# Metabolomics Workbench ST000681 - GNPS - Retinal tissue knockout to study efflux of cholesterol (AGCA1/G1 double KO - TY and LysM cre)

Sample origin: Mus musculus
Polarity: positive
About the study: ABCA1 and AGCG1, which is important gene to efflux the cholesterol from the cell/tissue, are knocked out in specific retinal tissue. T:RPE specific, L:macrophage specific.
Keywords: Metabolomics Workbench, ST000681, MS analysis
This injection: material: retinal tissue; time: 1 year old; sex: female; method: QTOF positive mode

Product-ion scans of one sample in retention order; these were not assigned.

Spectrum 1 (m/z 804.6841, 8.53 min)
m/z = 758.2231; 299.0611; 804.6833; 503.1085; 359.0286; 429.0891; 415.0385; 355.0703; 413.2669; 414.2696; 239.0949
RA = 100; 22; 19; 14; 13; 10; 8; 7; 7; 6; 4

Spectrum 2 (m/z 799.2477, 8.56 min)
m/z = 413.2659; 799.2477; 301.1404; 59.0626; 352.3594
RA = 100; 41; 16; 9; 4

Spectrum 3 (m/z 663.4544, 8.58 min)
m/z = 301.1405; 579.5345; 663.4575; 149.0229; 579.2888; 607.3934; 551.3237
RA = 100; 28; 24; 9; 8; 7; 6

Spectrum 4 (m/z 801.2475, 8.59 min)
m/z = 579.5306; 301.1408; 413.2659; 694.5375; 663.4524; 691.6355; 691.4169; 694.6654; 801.2479
RA = 100; 17; 15; 15; 11; 10; 6; 6; 5

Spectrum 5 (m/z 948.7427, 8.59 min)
m/z = 948.7413; 579.5332; 184.0726; 694.5370; 413.2674; 301.1413; 691.6387; 663.4526; 691.4094; 801.2487; 694.6777; 801.5535
RA = 100; 25; 13; 4; 4; 3; 2; 2; 1; 1; 1; 1

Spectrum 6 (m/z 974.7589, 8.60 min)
m/z = 974.7561; 948.7452; 184.0729; 971.6435; 579.5345
RA = 100; 14; 12; 2; 2

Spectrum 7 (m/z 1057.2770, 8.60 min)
m/z = 974.7592; 1057.2788; 1018.7278; 1048.7631; 371.1016; 355.0694; 372.1027; 445.1204
RA = 100; 73; 26; 14; 9; 5; 5; 4

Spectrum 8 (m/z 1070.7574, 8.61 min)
m/z = 1070.7554; 1011.6826; 887.6900; 1057.2821; 1067.3361; 974.7615; 865.7078
RA = 100; 22; 13; 3; 2; 2; 1

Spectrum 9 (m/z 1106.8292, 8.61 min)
m/z = 1048.7717; 1106.8269; 1070.7587; 1011.6857; 887.6923; 184.0732
RA = 100; 42; 18; 7; 5; 4

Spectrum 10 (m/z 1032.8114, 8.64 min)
m/z = 996.7405; 974.7577; 1032.8114; 937.6669; 813.6653
RA = 100; 62; 21; 12; 8

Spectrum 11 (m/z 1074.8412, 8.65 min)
m/z = 184.0723; 1071.7627; 1071.3588; 1012.6912; 888.7000; 764.5609; 1072.7693
RA = 100; 40; 38; 14; 11; 5; 5

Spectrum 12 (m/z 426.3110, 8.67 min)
m/z = 409.2774; 101.0610; 59.0531; 233.1747; 159.0693; 87.0451; 217.1496; 175.1374; 372.8945; 203.1321; 217.1365; 409.2383; 409.3102; 131.0676
RA = 100; 36; 21; 18; 14; 14; 14; 11; 10; 10; 10; 8; 8; 8

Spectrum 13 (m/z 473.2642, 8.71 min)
m/z = 473.2654; 59.0623
RA = 100; 78

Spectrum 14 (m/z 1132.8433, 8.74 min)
m/z = 1074.7903; 1132.8461; 1112.7482
RA = 100; 38; 28

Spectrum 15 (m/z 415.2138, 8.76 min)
m/z = 366.2643; 119.0850; 415.2146; 279.0937; 366.2074
RA = 100; 18; 12; 9; 5

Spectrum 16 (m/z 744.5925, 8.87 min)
m/z = 579.5344; 672.6265; 694.5415; 632.6350
RA = 100; 80; 18; 11

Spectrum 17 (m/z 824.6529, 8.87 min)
m/z = 579.5359; 672.6235; 824.6537; 694.5384; 632.6415; 744.5918; 744.4462
RA = 100; 89; 26; 18; 13; 11; 4

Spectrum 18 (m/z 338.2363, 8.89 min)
m/z = 59.0628; 149.0222; 60.0824; 60.0657; 101.0589; 251.1833
RA = 100; 49; 17; 16; 6; 6

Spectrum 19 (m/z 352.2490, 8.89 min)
m/z = 74.0973; 338.2198; 338.3419; 149.0237
RA = 100; 34; 21; 12

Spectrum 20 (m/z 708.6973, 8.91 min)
m/z = 632.6340; 708.6950; 264.2679; 391.2838; 59.0623; 149.0217; 282.2773; 614.6324; 632.4916; 279.1624
RA = 100; 77; 44; 24; 19; 14; 7; 6; 6; 4

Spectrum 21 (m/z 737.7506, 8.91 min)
m/z = 708.6959; 632.6335; 737.7514; 264.2679; 391.2819; 708.6059; 88.1124; 708.4163; 614.6190
RA = 100; 66; 20; 16; 9; 9; 7; 6; 4

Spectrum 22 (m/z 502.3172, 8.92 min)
m/z = 473.2683; 130.1582; 502.3199; 88.1099; 130.1722; 473.3452; 473.3038
RA = 100; 66; 23; 15; 9; 7; 4

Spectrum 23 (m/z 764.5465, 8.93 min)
m/z = 734.5690; 184.0726; 579.5322; 623.4991
RA = 100; 41; 12; 4

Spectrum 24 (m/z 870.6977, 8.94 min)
m/z = 832.2424; 355.0702; 299.0609; 870.6981; 429.0883; 239.0956; 359.0296; 415.0376; 503.1085
RA = 100; 34; 13; 9; 7; 6; 5; 5; 5

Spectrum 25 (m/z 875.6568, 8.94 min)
m/z = 873.2681; 875.6502; 832.2406
RA = 100; 34; 23

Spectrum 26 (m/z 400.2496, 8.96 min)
m/z = 366.2678; 88.1124; 279.0940; 366.2132; 366.3584; 219.0598
RA = 100; 39; 19; 7; 7; 5

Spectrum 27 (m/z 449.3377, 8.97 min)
m/z = 59.0623; 366.2642; 449.3386; 400.3371; 279.0939
RA = 100; 24; 22; 5; 4

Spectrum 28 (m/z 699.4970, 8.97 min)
m/z = 699.4954; 449.3362; 366.2632; 492.4029; 429.3071; 601.5152; 579.5282; 357.2831; 449.2917; 419.2357; 400.2498; 375.2953; 492.3446; 697.3697
RA = 100; 58; 42; 34; 19; 17; 11; 8; 7; 6; 6; 6; 4; 4

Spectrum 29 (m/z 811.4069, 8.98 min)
m/z = 699.5903; 811.3983; 699.4944; 709.3828; 449.3373; 601.5185; 492.4014; 184.0729; 366.2635; 429.3023; 579.5359
RA = 100; 51; 27; 13; 10; 7; 6; 6; 6; 6; 6

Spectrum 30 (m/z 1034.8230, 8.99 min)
m/z = 1002.7896; 976.7690; 184.0724; 1034.8235
RA = 100; 20; 11; 10

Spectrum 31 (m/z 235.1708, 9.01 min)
m/z = 149.0229; 235.1704; 205.0118; 179.1044; 181.9831; 121.0294; 158.9611; 57.0737; 205.1744; 151.9813
RA = 100; 39; 11; 10; 9; 8; 6; 6; 4; 4

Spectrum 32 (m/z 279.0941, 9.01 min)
m/z = 149.0230; 205.0858; 121.0289
RA = 100; 16; 11

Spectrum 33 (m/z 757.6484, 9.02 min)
m/z = 647.4599; 626.6124; 757.6534; 732.5593; 732.6107; 184.0735
RA = 100; 66; 22; 13; 11; 5

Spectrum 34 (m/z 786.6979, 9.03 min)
m/z = 647.4514; 626.6135; 757.6519; 786.6961; 757.5582; 184.0727; 732.5717; 661.6402; 732.6254; 715.5897
RA = 100; 61; 32; 24; 18; 17; 15; 5; 5; 5

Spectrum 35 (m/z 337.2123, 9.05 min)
m/z = 59.0629; 151.0284; 150.0268; 149.0239; 281.1674; 337.2082; 207.0906
RA = 100; 36; 26; 19; 7; 6; 5

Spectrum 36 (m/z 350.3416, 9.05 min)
m/z = 151.0289; 350.3416; 337.2117; 150.0252; 149.0222; 281.1678; 207.0931; 269.2223; 206.0872; 337.2547; 333.2871; 151.0992; 154.1158; 211.0850
RA = 100; 90; 87; 85; 72; 42; 22; 19; 11; 10; 10; 10; 7; 5

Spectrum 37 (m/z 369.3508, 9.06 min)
m/z = 350.3415; 337.2168; 151.0282; 150.0260; 88.1137; 207.0907; 149.0230; 281.1703; 369.3551; 269.2311; 352.2412; 89.1138; 101.0563; 189.1639
RA = 100; 49; 41; 30; 21; 18; 17; 17; 15; 12; 9; 9; 6; 6

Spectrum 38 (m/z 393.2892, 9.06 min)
m/z = 149.0235; 150.0263; 151.0289; 350.3442; 337.2124; 168.0381; 369.3447; 281.1664; 337.1459; 169.0376; 269.2227; 207.0915; 266.9799; 376.2678
RA = 100; 98; 56; 50; 28; 10; 10; 9; 9; 8; 7; 7; 7; 6

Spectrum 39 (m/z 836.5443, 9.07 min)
m/z = 834.6013; 836.5485; 651.5334; 413.2636; 184.0719; 666.6035; 664.4628; 646.6424
RA = 100; 61; 29; 25; 19; 15; 4; 4

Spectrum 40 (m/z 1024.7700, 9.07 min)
m/z = 1024.7706; 834.6015; 651.5360; 836.5578; 965.6993; 413.2675; 836.6245; 184.0734; 841.7110; 666.6049; 664.4542; 646.6481
RA = 100; 24; 16; 15; 5; 4; 3; 3; 3; 2; 1; 1

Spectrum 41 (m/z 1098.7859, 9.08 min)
m/z = 1028.8076; 1098.7892; 1002.7885; 1060.8408
RA = 100; 62; 18; 6

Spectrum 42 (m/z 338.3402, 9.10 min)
m/z = 301.1414; 59.0628; 338.3425
RA = 100; 17; 11

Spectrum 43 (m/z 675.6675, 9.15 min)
m/z = 640.6263; 360.3506; 642.4730; 642.0857; 642.6661; 641.6860; 642.3008; 642.8790; 675.6636; 641.7078; 638.5903; 658.6370; 641.9228; 281.2835
RA = 100; 56; 45; 28; 20; 15; 11; 11; 10; 9; 8; 8; 8; 5

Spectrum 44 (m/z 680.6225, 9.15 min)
m/z = 680.6180; 678.4540; 640.6262; 663.4521; 360.3506; 645.6423; 607.3878
RA = 100; 5; 3; 2; 2; 1; 1

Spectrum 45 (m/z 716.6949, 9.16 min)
m/z = 716.6900; 696.5944; 59.0629; 680.6183
RA = 100; 74; 32; 19

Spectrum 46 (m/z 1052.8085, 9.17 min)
m/z = 1052.8021; 716.6904; 696.5928; 184.0722; 680.6210
RA = 100; 84; 22; 9; 4

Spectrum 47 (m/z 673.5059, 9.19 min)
m/z = 638.6163; 279.1591; 358.3393; 205.0863; 149.0232
RA = 100; 23; 17; 7; 5

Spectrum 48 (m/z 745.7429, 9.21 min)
m/z = 679.6174; 644.6422; 745.7382; 88.1125
RA = 100; 27; 15; 9

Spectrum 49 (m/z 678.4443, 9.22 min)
m/z = 643.6379; 641.6338; 361.3564; 360.3526; 362.3583; 642.6353
RA = 100; 78; 19; 14; 7; 6

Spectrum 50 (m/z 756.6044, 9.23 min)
m/z = 681.6277; 756.6086; 696.5845; 355.2530
RA = 100; 56; 14; 7

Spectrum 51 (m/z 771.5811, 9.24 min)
m/z = 756.6063; 681.6262; 696.5851; 771.5786; 355.2546; 711.5612; 373.2644
RA = 100; 93; 34; 32; 15; 6; 4

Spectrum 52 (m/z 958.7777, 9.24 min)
m/z = 680.6209; 958.7742; 301.1403; 756.6084; 681.6229; 771.5807
RA = 100; 47; 33; 10; 9; 9

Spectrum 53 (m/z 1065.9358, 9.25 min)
m/z = 680.6223; 958.7698; 391.2838; 301.1405; 640.6288; 1065.9398; 675.6653
RA = 100; 39; 23; 20; 10; 9; 7

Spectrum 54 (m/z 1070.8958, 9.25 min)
m/z = 680.6232; 1070.8994; 413.2666; 391.2832; 640.6307; 958.7778; 1065.9473; 675.6687
RA = 100; 63; 59; 34; 21; 20; 12; 11

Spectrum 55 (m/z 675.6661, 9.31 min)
m/z = 640.6274; 360.3522; 675.6661
RA = 100; 18; 13

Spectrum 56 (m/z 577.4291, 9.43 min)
m/z = 197.0809; 535.3774; 577.4273; 535.5336; 545.5580; 475.3064; 517.3710; 237.1152; 149.1315; 413.2655; 135.1178; 163.1490; 177.1645; 175.1481
RA = 100; 97; 95; 13; 10; 9; 9; 9; 8; 7; 6; 6; 5; 5

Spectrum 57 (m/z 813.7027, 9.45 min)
m/z = 796.6346; 197.0809; 198.0844; 778.6230; 237.1125; 603.5379; 149.1325; 714.5543; 712.6481; 764.6041; 263.1286; 600.5579; 163.1477; 177.1632
RA = 100; 87; 21; 14; 8; 8; 6; 6; 6; 5; 5; 5; 4; 4

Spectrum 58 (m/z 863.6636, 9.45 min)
m/z = 813.6614; 796.6342; 197.0806; 863.6591; 198.0843; 778.6289
RA = 100; 53; 44; 11; 10; 8

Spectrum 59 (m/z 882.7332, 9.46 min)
m/z = 882.7242; 813.6615; 796.6312; 88.1124; 863.6678; 863.5900; 197.0821; 863.8340; 863.7864; 778.6010; 697.5223; 778.6390
RA = 100; 54; 25; 25; 16; 10; 4; 3; 3; 3; 3; 2

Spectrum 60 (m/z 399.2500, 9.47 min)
m/z = 197.0739; 338.9592; 399.2555; 59.0614; 199.0756; 57.0722
RA = 100; 84; 55; 33; 32; 5

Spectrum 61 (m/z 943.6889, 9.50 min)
m/z = 938.7190; 943.6840; 833.5911; 812.6507; 593.4585; 795.6292; 695.5040; 938.8394; 833.7775
RA = 100; 62; 49; 31; 22; 11; 10; 6; 5

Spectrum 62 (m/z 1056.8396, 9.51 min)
m/z = 1056.8364; 943.6757; 938.7208; 184.0728; 833.5912; 812.6560; 593.4590; 943.8220; 795.6331; 695.5063
RA = 100; 22; 14; 8; 6; 4; 3; 1; 1; 1

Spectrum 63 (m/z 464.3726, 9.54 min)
m/z = 383.3293; 301.1407; 74.0976; 464.3714; 383.2330
RA = 100; 53; 19; 17; 4

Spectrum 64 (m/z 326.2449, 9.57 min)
m/z = 309.2274; 326.2496; 59.0518; 285.1692; 175.1320; 88.1127; 173.0414; 303.1783; 117.0925
RA = 100; 17; 16; 12; 10; 6; 4; 4; 4

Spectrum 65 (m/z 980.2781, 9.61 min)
m/z = 980.2787; 429.0894; 503.1085; 355.0705; 299.0624; 281.0516; 963.2548; 359.0293; 415.0368; 239.0948; 221.0841; 864.7078; 295.1032; 341.0175
RA = 100; 14; 12; 9; 6; 3; 3; 3; 2; 2; 2; 2; 2; 1

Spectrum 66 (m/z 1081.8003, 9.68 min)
m/z = 1045.7274; 1061.6967; 1061.8650; 982.2739
RA = 100; 79; 28; 4

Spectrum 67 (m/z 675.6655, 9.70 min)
m/z = 640.6298; 675.6625; 360.3528
RA = 100; 13; 12

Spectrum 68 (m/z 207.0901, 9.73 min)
m/z = 160.9624; 183.9699; 121.9749; 165.9639; 151.0218; 183.9833; 65.9279; 151.0307; 124.0818; 142.9517; 165.1187; 133.0986; 132.1315; 124.9410
RA = 100; 75; 73; 70; 64; 40; 33; 32; 26; 22; 21; 17; 17; 17

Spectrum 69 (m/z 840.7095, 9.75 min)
m/z = 478.3897; 840.7120; 492.4037; 655.5728; 495.4372; 366.2633; 475.3002; 763.4829
RA = 100; 50; 47; 26; 10; 9; 5; 5

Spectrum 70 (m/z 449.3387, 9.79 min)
m/z = 59.0624; 449.3420; 380.2807; 149.0233
RA = 100; 26; 19; 9

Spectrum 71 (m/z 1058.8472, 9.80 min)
m/z = 1058.8479; 997.7225; 992.7701; 866.7238; 184.0720; 647.5045; 357.0696; 355.0694
RA = 100; 45; 30; 9; 7; 5; 2; 2

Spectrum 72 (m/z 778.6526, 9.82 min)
m/z = 778.6516; 743.6197; 491.3391; 761.6336; 271.0464; 479.3023; 255.0543; 507.3329; 239.0565; 637.5544; 731.5927
RA = 100; 92; 30; 28; 13; 8; 7; 7; 7; 4; 4

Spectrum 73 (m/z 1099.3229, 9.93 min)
m/z = 973.7267; 1099.3220
RA = 100; 53

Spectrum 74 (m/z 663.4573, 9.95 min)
m/z = 380.2781; 663.4567; 149.0222; 607.3893; 317.1114; 551.3311; 495.2628; 317.1740; 205.0870; 380.3807; 495.2821; 279.1602; 380.2339; 551.3674
RA = 100; 95; 58; 37; 22; 17; 16; 11; 10; 10; 8; 7; 6; 6

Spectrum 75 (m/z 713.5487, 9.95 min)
m/z = 663.4598; 380.2781; 551.3310; 607.3846; 495.2686; 713.5497; 149.0231; 663.6489; 663.3474; 663.5005; 439.2032; 197.0785; 607.4306; 317.1996
RA = 100; 84; 50; 43; 40; 33; 33; 22; 22; 22; 18; 16; 11; 10

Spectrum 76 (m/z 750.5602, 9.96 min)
m/z = 750.5510; 663.4531; 380.2813; 88.1119; 551.3259; 607.3956; 495.2700; 713.7108; 713.6759; 713.5514; 197.0809; 663.6554; 733.7302; 713.5231
RA = 100; 25; 15; 9; 8; 8; 7; 7; 6; 6; 3; 3; 3; 3

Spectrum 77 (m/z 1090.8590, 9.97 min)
m/z = 950.7309; 1090.8567; 921.7386
RA = 100; 21; 17

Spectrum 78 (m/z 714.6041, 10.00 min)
m/z = 369.3511; 699.4884; 301.1404; 714.6003; 601.5107; 579.5292; 699.5923; 699.6632; 367.3373; 385.3446; 161.1311; 699.6979
RA = 100; 100; 87; 49; 21; 13; 7; 6; 6; 5; 5; 5

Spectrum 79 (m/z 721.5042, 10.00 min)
m/z = 369.3508; 699.4938; 714.6008; 301.1398; 601.5166; 579.5312; 714.4750; 580.5421; 367.3346; 59.0626; 426.3024; 161.1295; 699.5706; 714.6898
RA = 100; 52; 43; 34; 14; 11; 9; 8; 6; 5; 5; 4; 4; 4

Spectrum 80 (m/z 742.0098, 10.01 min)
m/z = 721.4887; 369.3510; 699.4965; 742.0076; 714.6022; 301.1417; 601.5228; 580.5431; 579.5402; 699.6605; 577.8569; 721.5775; 714.4958; 367.3313
RA = 100; 61; 42; 40; 28; 22; 11; 11; 9; 9; 8; 7; 6; 5

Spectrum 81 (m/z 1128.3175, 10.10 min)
m/z = 1128.3143; 429.0884; 355.0698; 503.1073; 1111.2914; 299.0614; 577.1254; 239.0945; 941.6903; 295.1028; 221.0833; 920.7621; 281.0507; 359.0283
RA = 100; 14; 11; 5; 5; 3; 2; 2; 2; 2; 2; 2; 2; 1

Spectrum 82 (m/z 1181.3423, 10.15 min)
m/z = 820.7341; 549.4869; 1181.3445; 547.4713; 575.5049; 523.4687; 521.4511; 820.5244
RA = 100; 23; 23; 17; 9; 9; 6; 6

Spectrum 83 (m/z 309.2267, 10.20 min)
m/z = 59.0505; 226.9970; 59.0629; 175.1375; 127.0836; 267.1945; 291.2103; 152.0962; 135.1039; 201.2292; 84.0797; 147.1107; 101.0616; 88.1111
RA = 100; 65; 51; 50; 34; 31; 24; 23; 22; 20; 13; 12; 10; 9

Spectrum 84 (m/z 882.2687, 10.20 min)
m/z = 882.2678; 578.8035; 579.8237; 611.8901; 309.1354; 577.8275; 309.2269; 578.8297; 580.8320; 697.5290; 609.8818; 577.7959; 309.2446; 612.8663
RA = 100; 11; 10; 9; 9; 9; 9; 8; 8; 8; 7; 5; 5; 5

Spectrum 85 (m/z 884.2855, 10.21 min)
m/z = 884.2877; 882.2710; 579.8211; 580.8220; 611.8788; 882.5128; 882.7557; 697.5185; 578.8167; 612.8801; 577.8035; 581.8418; 882.5735; 309.2220
RA = 100; 73; 31; 27; 18; 16; 13; 12; 12; 11; 7; 7; 7; 5

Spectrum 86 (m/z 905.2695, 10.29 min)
m/z = 905.2704; 801.6943; 796.7382; 523.4687; 551.5009
RA = 100; 93; 31; 16; 10

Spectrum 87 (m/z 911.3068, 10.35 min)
m/z = 911.3099; 898.7878; 607.8542; 608.8577; 606.8474; 609.8661; 577.5172; 610.8716; 611.8766; 625.5143; 612.8831; 881.7628; 599.5049; 551.5008
RA = 100; 45; 19; 17; 16; 13; 10; 10; 9; 7; 5; 4; 3; 2

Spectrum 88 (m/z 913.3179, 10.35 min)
m/z = 913.3199; 609.8658; 608.8594; 610.8719; 611.8783; 612.8849; 911.3123; 613.8903; 607.8536; 606.8469
RA = 100; 34; 30; 28; 20; 12; 7; 5; 5; 2

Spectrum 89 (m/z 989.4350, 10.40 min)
m/z = 989.4278; 956.3626; 88.1129; 879.7429; 956.7825; 613.8922
RA = 100; 47; 10; 6; 6; 3

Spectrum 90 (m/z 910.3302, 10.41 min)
m/z = 900.8014; 601.5178; 606.8476; 607.8521; 605.8409; 603.5350; 608.8588; 609.8658; 610.8726; 611.8755; 883.7689; 577.5157; 627.5308; 613.8885
RA = 100; 38; 29; 26; 22; 22; 21; 18; 14; 10; 10; 9; 9; 8

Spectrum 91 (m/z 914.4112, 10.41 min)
m/z = 610.8721; 609.8652; 611.8775; 612.8846; 613.8907; 910.3062; 608.8614; 900.8037; 607.8550; 606.8494; 911.4110; 605.8421
RA = 100; 93; 80; 52; 24; 23; 16; 6; 6; 5; 4; 4
